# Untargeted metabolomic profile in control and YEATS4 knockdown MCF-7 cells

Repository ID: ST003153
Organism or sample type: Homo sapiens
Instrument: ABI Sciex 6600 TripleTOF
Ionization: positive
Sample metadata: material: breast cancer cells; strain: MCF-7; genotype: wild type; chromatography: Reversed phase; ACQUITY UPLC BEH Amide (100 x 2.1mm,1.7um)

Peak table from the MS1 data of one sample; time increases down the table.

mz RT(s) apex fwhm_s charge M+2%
538.185 5 2.3e3 19 - -
668.101 20 1.3e3 2 1 -
473.976 21 1.1e4 3 1 -
694.166 22 4.6e3 3 1 -
491.314 22 4.6e3 3 - -
251.993 22 1.6e3 3 - -
319.327 25 8.9e3 2 1 -
336.356 25 7.7e3 4 - -
347.361 25 3.9e3 2 - -
416.323 25 2.4e3 2 - -
158.174 25 1.3e3 6 - -
333.345 25 1.2e3 2 - -
497.360 25 5.6e3 2 - -
495.344 25 4.1e3 3 1 -
394.408 25 2.1e3 2 - -
580.429 25 1.6e3 2 - -
265.038 26 1.1e4 6 - -
380.388 26 1.0e4 3 - -
536.237 26 5.9e3 6 - -
460.355 26 5.9e3 3 - -
224.005 26 3.2e3 6 - -
538.235 26 2.1e3 6 1 -
208.196 26 2.1e3 6 - -
225.215 26 2.0e3 3 - -
84.054 26 2.0e3 6 - -
241.034 26 1.4e3 6 - -
369.129 27 1.2e4 2 - -
424.421 27 1.2e4 3 1 -
367.385 27 9.4e3 3 1 -
335.234 27 5.5e3 3 1 -
610.267 27 4.0e3 6 1 41
474.020 27 2.6e3 6 - -
588.524 27 2.1e3 2 - -
329.047 27 2.1e3 6 - -
83.020 27 1.9e3 6 - -
268.138 27 1.8e3 6 - -
327.052 27 1.7e3 6 1 -
114.105 27 1.3e3 5 - -
419.372 27 1.3e3 5 - -
169.155 27 1.2e3 6 - -
